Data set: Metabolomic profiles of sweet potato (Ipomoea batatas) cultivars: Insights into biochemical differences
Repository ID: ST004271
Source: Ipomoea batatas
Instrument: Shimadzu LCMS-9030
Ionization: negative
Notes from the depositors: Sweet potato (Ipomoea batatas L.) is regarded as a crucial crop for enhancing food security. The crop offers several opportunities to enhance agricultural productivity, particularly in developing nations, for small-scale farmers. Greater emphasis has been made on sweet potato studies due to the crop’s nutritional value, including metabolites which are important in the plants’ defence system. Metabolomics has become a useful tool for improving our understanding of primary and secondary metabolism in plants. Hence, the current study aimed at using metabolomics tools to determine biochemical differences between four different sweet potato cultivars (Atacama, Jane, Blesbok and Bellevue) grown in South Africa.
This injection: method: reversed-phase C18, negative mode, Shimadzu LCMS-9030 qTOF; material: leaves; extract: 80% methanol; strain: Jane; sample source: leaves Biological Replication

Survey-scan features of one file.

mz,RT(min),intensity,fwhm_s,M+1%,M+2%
529.1054,4.05,1.6e3,3,-,-
610.1364,4.05,1.5e3,5,-,-
515.2302,4.05,1.5e3,5,-,-
805.2396,4.05,1.3e3,4,-,-
733.1430,4.05,1.1e3,12,-,-
317.0700,4.05,1.0e3,5,-,-
689.1211,4.05,9.6e2,6,-,-
397.1507,4.05,9.5e2,12,-,-
309.1014,4.06,1.8e3,6,-,-
516.2214,4.06,1.7e3,3,-,-
797.1957,4.06,1.6e3,12,54,-
497.1658,4.06,1.3e3,3,-,-
515.6901,4.06,1.0e3,2,-,-
659.2578,4.06,9.6e2,6,-,-
561.1258,4.06,2.5e3,5,38,-
539.2270,4.06,2.1e3,5,32,57
430.1545,4.06,1.9e3,4,-,-
609.2201,4.06,1.5e3,7,-,-
338.0727,4.06,1.2e3,5,44,-
331.1221,4.06,9.4e2,6,-,-
521.1703,4.07,2.1e3,4,-,-
474.1495,4.07,1.9e3,5,-,-
551.1813,4.07,1.6e3,5,-,-
193.1478,4.07,1.5e3,7,-,-
445.1147,4.07,1.3e3,5,-,-
553.2293,4.07,1.1e3,6,-,-
847.2497,4.07,1.0e3,8,-,-
413.1129,4.07,3.8e3,4,20,-
705.1468,4.07,3.8e3,13,-,-
677.2890,4.07,2.2e3,5,-,-
419.2291,4.07,1.8e3,6,-,-
523.1816,4.07,1.6e3,6,44,-
601.1625,4.07,1.2e3,4,-,-
695.2968,4.07,1.1e3,5,-,-
445.2448,4.07,2.3e3,5,-,-
513.2259,4.07,1.8e3,2,-,-
871.2145,4.07,1.4e3,10,-,-
687.2472,4.07,1.3e3,4,-,-
945.2513,4.08,1.9e3,4,-,-
229.1448,4.08,1.6e3,5,-,-
515.9282,4.08,1.4e3,3,-,-
609.1310,4.08,1.3e3,7,-,-
805.2002,4.08,1.3e3,4,-,-
451.0887,4.08,1.2e3,5,-,-
639.1768,4.08,1.0e3,6,-,-
769.1983,4.08,1.0e3,5,-,-
731.1282,4.08,9.6e2,5,-,-
759.1565,4.08,2.0e3,5,49,-
437.1460,4.08,1.8e3,5,-,-
515.3629,4.08,1.6e3,3,-,-
457.2455,4.08,1.4e3,5,-,-
289.1117,4.08,1.4e3,7,-,-
465.1984,4.08,1.1e3,4,-,-
556.3377,4.08,1.0e3,4,-,-
512.0962,4.08,9.6e2,6,-,-
445.1877,4.08,2.9e3,4,30,-
927.2588,4.08,1.8e3,5,67,-
495.1908,4.08,1.8e3,11,-,-
515.5029,4.08,1.3e3,2,-,-
623.1443,4.08,1.2e3,6,-,-
779.3169,4.08,1.2e3,4,-,-
589.2516,4.09,2.9e3,5,33,-
913.3721,4.09,2.6e3,4,51,-
551.2673,4.09,1.6e3,7,-,-
353.0163,4.09,1.5e3,3,-,-
555.2089,4.09,1.3e3,6,-,-
491.0879,4.09,1.1e3,5,-,-
961.2455,4.09,1.1e3,2,-,-
661.1577,4.09,9.5e2,6,-,-
680.1676,4.09,3.1e3,12,-,-
915.3874,4.09,2.8e3,3,50,-
763.1540,4.09,2.2e3,7,-,-
534.1712,4.09,1.8e3,5,-,-
541.0991,4.09,1.7e3,6,-,-
415.1521,4.09,1.1e3,5,-,-
289.0740,4.09,1.0e3,4,-,-
729.1467,4.09,9.9e2,14,-,-
857.3494,4.09,9.8e2,3,-,-
501.1404,4.10,2.2e3,5,-,-
429.1755,4.10,2.1e3,8,-,-
847.3078,4.10,1.6e3,4,53,-
740.1833,4.10,1.5e3,6,-,-
975.2614,4.10,1.3e3,5,-,-
359.1625,4.10,1.3e3,5,-,-
611.1267,4.10,1.1e3,1,-,-
870.2164,4.10,1.0e3,5,-,-
635.2357,4.10,1.9e3,6,-,-
435.1282,4.10,1.1e3,5,-,-
459.1305,4.10,9.9e2,5,-,-
269.0885,4.10,3.6e3,4,-,-
593.2794,4.10,3.4e3,7,-,-
509.1072,4.10,2.3e3,5,-,-
813.2291,4.10,1.5e3,4,-,-
411.1307,4.10,1.4e3,5,-,-
935.4355,4.10,1.4e3,5,-,-
691.1679,4.10,1.1e3,5,-,-
367.1405,4.11,3.2e3,4,30,-
845.2504,4.11,2.8e3,4,-,-
871.3595,4.11,1.9e3,4,-,-
163.0761,4.11,1.7e3,4,-,-
861.2317,4.11,9.4e2,3,-,-
479.1179,4.11,2.0e3,6,34,-
949.2408,4.11,1.3e3,5,54,-
794.1693,4.11,9.8e2,3,-,-
604.3020,4.12,2.3e3,3,-,-
493.1130,4.12,1.6e3,5,-,-
637.2510,4.12,1.5e3,6,-,-
764.1580,4.12,1.2e3,7,-,-
516.2221,4.12,1.2e3,2,-,-
594.2839,4.12,1.0e3,5,-,-
519.1890,4.12,3.2e3,5,36,-
869.3456,4.12,2.5e3,4,49,-
547.2759,4.12,1.9e3,6,32,-
605.3128,4.12,1.7e3,2,-,-
768.1924,4.12,1.6e3,6,-,-
626.1608,4.12,1.1e3,6,-,-
735.1580,4.12,3.2e3,8,47,-
793.1638,4.12,1.5e3,12,-,-
601.1933,4.12,9.9e2,9,-,-
604.3089,4.13,2.4e3,3,-,-
531.1514,4.13,1.6e3,5,-,-
846.2538,4.13,1.3e3,4,-,-
433.2453,4.13,1.2e3,10,-,-
947.2561,4.13,9.8e2,3,-,-
625.1581,4.13,3.0e3,5,-,-
409.1548,4.13,2.6e3,5,32,-
845.3837,4.13,1.4e3,5,58,-
604.3456,4.13,1.2e3,3,55,-
678.2670,4.13,1.1e3,3,-,-
839.1866,4.13,1.0e3,8,-,-
681.1725,4.13,1.5e3,7,-,-
604.0489,4.14,1.1e3,4,-,-
785.3258,4.14,9.8e2,2,-,-
767.1976,4.14,2.9e3,3,-,-
411.1660,4.14,2.0e3,4,-,-
516.2512,4.14,1.9e3,3,-,-
301.0848,4.14,1.6e3,5,-,-
606.3150,4.14,1.1e3,6,-,-
535.1832,4.15,3.7e3,5,35,-
823.5570,4.15,3.0e3,4,52,-
723.6480,4.15,1.6e3,2,-,-
516.2282,4.15,1.5e3,2,-,-
377.1820,4.15,1.3e3,7,-,-
677.2543,4.15,9.5e2,3,-,-
829.3120,4.15,1.3e3,7,-,-
441.1774,4.15,1.2e3,7,-,-
707.3295,4.15,9.8e2,2,-,-
415.1982,4.16,3.1e3,5,35,-
369.0622,4.16,2.8e3,5,-,-
480.2541,4.16,2.1e3,5,38,-
191.0196,4.16,1.3e3,17,-,-
725.2984,4.16,1.1e3,3,-,-
695.2926,4.16,1.1e3,6,-,-
459.1875,4.17,2.4e3,5,-,-
637.2880,4.17,2.2e3,12,41,-
640.3391,4.17,1.8e3,4,78,-
469.2206,4.17,1.5e3,8,-,-
425.1458,4.17,1.4e3,4,-,-
553.1937,4.17,1.3e3,8,-,-
679.5046,4.17,1.2e3,5,-,-
468.0940,4.17,1.3e3,4,-,-
443.2293,4.17,1.2e3,6,-,-
692.3171,4.17,1.2e3,6,63,-
603.3052,4.18,2.3e3,9,-,-
418.1914,4.18,2.1e3,5,-,-
725.3414,4.18,2.0e3,2,-,-
723.7807,4.18,1.2e3,1,-,-
333.1450,4.18,1.2e3,5,-,-
723.9420,4.18,1.1e3,1,-,-
724.3384,4.18,9.4e2,2,-,-
596.3093,4.18,3.1e3,4,63,-
682.2816,4.18,2.8e3,11,-,-
537.2560,4.18,1.4e3,5,-,-
707.2825,4.18,1.4e3,2,-,-
557.1932,4.18,1.2e3,4,-,-
579.2799,4.18,1.0e3,6,-,-
725.2410,4.18,9.5e2,4,-,-
725.1708,4.18,2.0e3,2,-,-
835.3440,4.18,1.8e3,5,50,-
724.6229,4.18,1.4e3,2,-,-
717.4781,4.18,1.3e3,5,-,-
706.2089,4.18,1.3e3,5,-,-
537.1970,4.18,1.3e3,6,-,-
723.8015,4.18,1.1e3,2,-,-
724.4174,4.18,1.1e3,2,-,-
775.4736,4.19,3.2e3,4,-,-
465.2667,4.19,1.4e3,5,-,-
723.7261,4.19,1.0e3,3,68,-
515.2318,4.19,1.9e3,6,-,-
607.2987,4.19,1.8e3,7,41,-
595.2774,4.19,1.4e3,2,-,-
591.2526,4.19,1.3e3,2,-,-
725.2067,4.19,1.1e3,8,67,-
741.2402,4.19,1.1e3,3,-,-
711.3968,4.19,9.9e2,5,63,-
603.2109,4.20,3.3e3,8,-,-
791.4913,4.20,2.5e3,5,52,-
408.1209,4.20,2.0e3,5,33,-
740.4943,4.20,1.9e3,5,47,-
725.1065,4.20,1.5e3,3,-,-
705.2048,4.20,3.1e3,5,-,-
989.6235,4.20,2.9e3,3,54,25
605.2238,4.20,1.7e3,5,-,-
481.1733,4.20,1.4e3,9,-,-
887.4508,4.20,1.4e3,5,-,-
776.4757,4.20,1.4e3,5,-,-
659.2717,4.20,1.2e3,7,-,-
677.2520,4.20,1.2e3,3,-,-
713.2475,4.20,1.2e3,5,-,-
725.6680,4.20,1.0e3,2,-,-
312.1208,4.20,2.2e3,5,-,-
619.2032,4.20,1.9e3,5,-,-
583.2328,4.20,1.3e3,2,-,-
724.3683,4.20,1.2e3,2,-,-
313.1130,4.20,1.2e3,3,-,-
597.3132,4.20,1.2e3,4,-,-
533.2030,4.21,1.5e3,6,-,-
398.1317,4.21,1.4e3,6,-,-
313.1150,4.21,1.1e3,6,-,-
661.2142,4.21,1.1e3,6,-,-
459.2608,4.21,2.6e3,6,-,-
604.2143,4.21,1.2e3,6,-,-
875.3358,4.21,1.2e3,5,58,-
469.0550,4.21,1.1e3,9,-,-
438.1570,4.21,1.0e3,4,-,-
386.0965,4.21,9.5e2,6,-,-
751.1893,4.21,2.2e3,5,69,-
887.2059,4.21,1.1e3,10,-,-
867.1972,4.21,1.0e3,9,-,-
724.6498,4.22,2.3e3,1,-,-
723.6480,4.22,1.8e3,3,-,-
483.1316,4.22,9.4e2,2,-,-
319.1667,4.22,2.6e3,4,28,-
667.2927,4.22,1.6e3,6,-,-
335.1176,4.22,1.5e3,6,-,-
659.2386,4.22,9.8e2,5,-,-
708.2980,4.22,9.8e2,4,-,-
601.2285,4.23,1.0e3,4,-,-
385.0933,4.23,3.8e3,5,-,-
617.2244,4.23,1.9e3,6,-,-
515.2188,4.23,1.5e3,2,-,-
571.2378,4.23,1.4e3,6,-,-
595.2046,4.23,1.4e3,4,40,-
421.2074,4.23,1.2e3,5,-,-
437.1457,4.23,1.1e3,6,-,-
523.2169,4.23,1.8e3,6,-,-
701.2757,4.23,1.3e3,7,-,-
443.2284,4.23,1.2e3,2,-,-
502.2389,4.23,9.8e2,6,-,-
707.2931,4.24,2.1e3,7,-,-
441.1690,4.24,1.3e3,4,-,-
683.2866,4.24,1.1e3,12,-,-
578.2713,4.24,3.3e3,10,-,-
727.2501,4.24,1.7e3,5,-,-
453.2241,4.24,1.6e3,5,-,-
429.2044,4.24,1.2e3,5,-,-
746.2758,4.24,1.1e3,8,-,-
735.2988,4.24,1.1e3,7,-,-
569.2259,4.24,2.5e3,7,42,-
535.2566,4.24,2.2e3,4,-,-
511.2561,4.24,1.6e3,4,-,-
673.2532,4.24,1.2e3,7,-,-
529.1384,4.24,1.2e3,2,-,-
619.1500,4.24,9.9e2,2,-,-
701.2566,4.24,9.6e2,2,-,-
596.2811,4.24,9.5e2,6,-,-
507.2449,4.24,9.4e2,4,-,-
501.2355,4.25,2.9e3,6,-,-
457.1770,4.25,2.7e3,7,26,-
516.2433,4.25,1.4e3,1,-,-
703.2699,4.25,9.4e2,1,-,-
745.2734,4.25,1.9e3,8,-,-
617.2622,4.25,1.7e3,13,-,-
557.2615,4.25,1.4e3,5,44,-
843.4255,4.25,1.2e3,7,-,-
797.2729,4.25,1.2e3,6,-,-
289.1087,4.26,2.2e3,5,-,-
617.1927,4.26,1.9e3,6,38,-
753.2960,4.26,1.8e3,6,51,-
597.1589,4.26,1.6e3,4,-,-
560.1869,4.26,1.4e3,6,-,-
593.2235,4.26,1.0e3,5,-,-
671.1338,4.26,1.8e3,5,42,-
291.0911,4.26,1.5e3,4,-,-
561.2715,4.26,1.1e3,9,-,-
473.2309,4.26,2.6e3,5,38,-
595.1443,4.27,3.1e3,5,-,-
561.1981,4.27,2.6e3,6,-,-
641.2422,4.27,2.1e3,5,-,-
595.2804,4.27,1.8e3,14,-,-
945.2473,4.27,1.3e3,5,-,-
456.1692,4.27,1.3e3,7,-,-
591.2045,4.27,1.3e3,7,-,-
534.2443,4.27,1.2e3,6,-,-
541.2656,4.27,1.0e3,2,-,-
743.1640,4.28,1.4e3,9,-,-
531.1789,4.28,2.7e3,5,-,-
648.2803,4.28,1.9e3,11,-,-
515.2197,4.28,1.6e3,2,-,-
547.2169,4.28,1.5e3,3,-,-
441.0831,4.28,1.3e3,5,-,-
643.2380,4.28,1.2e3,6,-,-
503.1897,4.28,1.8e3,4,-,-
589.3240,4.28,1.3e3,8,40,-
567.2093,4.28,1.2e3,7,-,-
470.1787,4.29,2.8e3,5,-,-
290.1076,4.29,1.5e3,4,-,-
596.1478,4.29,1.2e3,5,-,-
243.9869,4.29,1.0e3,6,-,-
545.2039,4.30,3.4e3,5,40,-
533.2407,4.30,3.3e3,6,-,-
597.2205,4.30,3.2e3,6,39,33
573.3226,4.30,1.8e3,5,-,-
160.0801,4.30,1.4e3,4,-,-
805.3301,4.30,1.0e3,5,-,-
471.1766,4.30,1.5e3,5,-,-
566.2127,4.30,1.1e3,5,-,-
541.2815,4.30,1.0e3,2,-,-
547.3135,4.30,9.7e2,9,-,-
709.3942,4.30,1.6e3,4,83,-
677.2831,4.30,1.1e3,3,-,-
903.6673,4.31,1.5e3,5,64,-
843.3094,4.31,1.2e3,5,46,-
538.2286,4.31,9.9e2,5,-,-
439.0656,4.31,1.5e3,10,-,-
535.3463,4.31,1.5e3,2,-,-
515.2318,4.31,1.3e3,2,-,-
351.0498,4.31,1.3e3,4,-,-
611.3391,4.31,1.3e3,5,-,-
494.2135,4.31,1.2e3,4,-,-
565.2076,4.32,2.2e3,4,-,-
440.1551,4.32,2.1e3,5,-,-
950.8319,4.32,1.4e3,3,-,-
721.1386,4.32,1.2e3,4,-,-
577.1869,4.32,1.1e3,1,-,-
571.2281,4.32,2.6e3,4,-,-
577.2308,4.32,2.4e3,6,-,-
743.2592,4.32,2.0e3,4,-,-
475.1531,4.32,1.6e3,6,-,-
387.2027,4.32,1.3e3,4,-,-
385.0274,4.32,1.3e3,4,-,-
943.6482,4.32,1.2e3,6,-,-
371.0321,4.32,1.1e3,4,-,-
515.2506,4.33,3.0e3,2,-,-
935.4362,4.33,1.5e3,5,54,-
381.0621,4.33,3.2e3,6,-,-
733.2928,4.33,3.0e3,7,45,23
511.1824,4.33,2.8e3,5,-,-
952.6826,4.33,1.6e3,5,-,-
567.2555,4.33,1.5e3,4,-,-
209.1182,4.33,1.4e3,4,-,-
711.3603,4.33,1.2e3,6,-,-
536.3220,4.33,1.1e3,3,-,-
793.2425,4.33,9.4e2,5,-,-
390.1926,4.34,3.7e3,4,41,-
433.2084,4.34,3.1e3,6,-,-
305.0609,4.34,1.7e3,4,-,-
610.2025,4.34,1.5e3,6,-,-
531.2828,4.34,1.1e3,8,-,-
425.1816,4.34,9.9e2,5,-,-
525.2347,4.34,9.5e2,13,-,-
649.3066,4.34,2.2e3,7,-,-
621.1405,4.34,1.2e3,2,-,-
490.2803,4.34,2.7e3,5,-,-
603.2900,4.34,2.6e3,10,44,-
709.3454,4.34,1.8e3,8,-,-
643.2043,4.34,1.1e3,3,-,-
557.2016,4.35,2.1e3,5,42,-
669.2782,4.35,1.8e3,8,50,-
717.3011,4.35,1.4e3,2,-,-
382.0655,4.35,9.5e2,5,-,-
417.2135,4.35,2.6e3,5,30,-
467.1955,4.35,1.8e3,3,-,-
566.2369,4.35,1.6e3,5,-,-
572.2249,4.35,1.3e3,3,-,-
399.1789,4.35,1.2e3,6,-,-
400.1805,4.35,1.1e3,5,-,-
673.2488,4.35,1.0e3,2,-,-
650.3114,4.35,9.8e2,7,-,-
516.2255,4.35,9.4e2,2,-,-
385.0933,4.36,3.2e3,6,-,-
621.1615,4.36,1.4e3,3,-,-
665.4500,4.36,1.3e3,2,-,-
666.4435,4.36,1.1e3,2,-,-
571.2223,4.37,2.0e3,5,-,-
471.0949,4.37,1.2e3,5,-,-
477.1806,4.37,2.9e3,6,-,-
679.2984,4.37,2.4e3,5,38,-
386.0963,4.37,1.1e3,3,-,-
447.2234,4.37,1.3e3,6,-,-
457.2048,4.37,1.2e3,5,-,-
673.1213,4.38,1.4e3,11,-,-
737.2840,4.38,1.1e3,4,-,-
483.2008,4.38,2.3e3,5,34,45
499.2191,4.38,1.8e3,5,-,-
478.1841,4.38,1.1e3,6,-,-
950.3465,4.38,1.0e3,4,-,-
561.2895,4.38,9.6e2,3,-,-
623.2991,4.39,1.4e3,7,-,-
535.1194,4.39,1.0e3,2,-,-
